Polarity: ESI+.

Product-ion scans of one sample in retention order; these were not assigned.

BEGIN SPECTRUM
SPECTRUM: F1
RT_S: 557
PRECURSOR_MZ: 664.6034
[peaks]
109.099, 11;
119.085, 9;
311.296, 14;
439.206, 10;
495.268, 39;
496.271, 14;
551.327, 45;
552.335, 10;
607.388, 24;
664.602, 100
END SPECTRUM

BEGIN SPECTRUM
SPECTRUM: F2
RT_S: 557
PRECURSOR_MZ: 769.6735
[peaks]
164.986, 13;
167.072, 16;
179.001, 40;
180.980, 17;
194.997, 35;
195.996, 11;
197.012, 21;
213.008, 19;
229.001, 18;
769.672, 100
END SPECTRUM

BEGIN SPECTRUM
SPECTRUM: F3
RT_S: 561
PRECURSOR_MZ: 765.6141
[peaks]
164.986, 46;
167.071, 100;
179.002, 72;
180.003, 28;
194.995, 34;
197.010, 36;
213.008, 60;
229.001, 39;
281.104, 24;
417.258, 24
END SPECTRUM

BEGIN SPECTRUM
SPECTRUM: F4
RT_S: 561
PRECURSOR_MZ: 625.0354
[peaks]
477.989, 4;
540.007, 12;
558.017, 4;
622.029, 100;
623.032, 17
END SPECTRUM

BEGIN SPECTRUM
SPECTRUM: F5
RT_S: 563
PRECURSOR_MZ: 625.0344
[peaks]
477.989, 4;
540.006, 11;
558.016, 4;
622.029, 100;
623.032, 18
END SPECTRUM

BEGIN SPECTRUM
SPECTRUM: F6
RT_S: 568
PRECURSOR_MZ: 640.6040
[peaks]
149.132, 7;
226.255, 6;
254.248, 18;
255.248, 9;
283.267, 13;
311.306, 11;
358.283, 6;
637.570, 8;
638.579, 10;
640.604, 100
END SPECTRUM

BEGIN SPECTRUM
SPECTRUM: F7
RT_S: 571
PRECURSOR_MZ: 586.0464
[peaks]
197.079, 5;
302.247, 6;
393.975, 8;
455.990, 6;
474.326, 5;
475.995, 22;
558.016, 100;
559.022, 9;
584.539, 9;
586.047, 44
END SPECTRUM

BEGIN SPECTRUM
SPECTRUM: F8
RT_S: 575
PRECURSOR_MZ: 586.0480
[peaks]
282.283, 11;
302.293, 5;
308.297, 5;
393.969, 11;
413.980, 5;
455.987, 12;
475.996, 22;
558.016, 100;
559.021, 14;
586.050, 58
END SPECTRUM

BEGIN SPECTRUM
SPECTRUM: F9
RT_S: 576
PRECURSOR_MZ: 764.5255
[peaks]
95.088, 6;
161.133, 9;
167.070, 28;
179.003, 8;
180.979, 6;
189.163, 9;
194.996, 6;
201.166, 8;
207.102, 7;
764.528, 100
END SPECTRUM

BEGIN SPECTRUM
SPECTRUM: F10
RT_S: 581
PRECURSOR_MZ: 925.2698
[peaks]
281.054, 22;
355.070, 100;
356.072, 26;
357.070, 28;
359.025, 23;
371.102, 58;
429.088, 30;
445.122, 23;
922.009, 90;
923.023, 27
END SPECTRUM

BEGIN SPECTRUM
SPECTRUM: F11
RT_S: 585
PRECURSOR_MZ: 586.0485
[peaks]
331.952, 5;
393.974, 6;
413.976, 8;
455.991, 8;
475.999, 9;
529.385, 5;
558.018, 100;
559.017, 21;
584.541, 9;
586.048, 38
END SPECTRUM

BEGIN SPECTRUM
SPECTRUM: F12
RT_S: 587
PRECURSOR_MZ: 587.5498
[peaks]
393.976, 3;
413.977, 3;
455.987, 2;
475.990, 4;
503.043, 2;
558.018, 33;
559.023, 3;
585.452, 9;
585.546, 1;
587.548, 100
END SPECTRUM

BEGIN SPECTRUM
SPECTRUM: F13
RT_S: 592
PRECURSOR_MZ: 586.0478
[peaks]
280.265, 5;
393.971, 6;
413.980, 7;
455.992, 8;
475.992, 17;
494.008, 5;
538.010, 7;
558.017, 100;
559.016, 15;
586.050, 49
END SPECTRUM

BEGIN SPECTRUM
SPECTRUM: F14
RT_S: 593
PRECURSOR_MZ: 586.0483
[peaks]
123.043, 5;
280.276, 6;
351.964, 5;
393.969, 14;
413.971, 10;
455.989, 14;
475.996, 13;
558.016, 100;
559.017, 20;
586.047, 52
END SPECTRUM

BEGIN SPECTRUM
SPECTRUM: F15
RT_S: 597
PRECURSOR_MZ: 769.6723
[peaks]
164.984, 12;
179.001, 20;
194.998, 23;
197.013, 17;
210.990, 12;
213.006, 16;
214.989, 10;
229.001, 20;
435.281, 8;
769.674, 100
END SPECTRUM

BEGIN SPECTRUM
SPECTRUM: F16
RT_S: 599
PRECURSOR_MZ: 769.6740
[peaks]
164.984, 16;
179.000, 33;
180.980, 9;
194.997, 25;
197.013, 13;
198.992, 15;
210.991, 9;
213.007, 15;
229.002, 9;
769.674, 100
END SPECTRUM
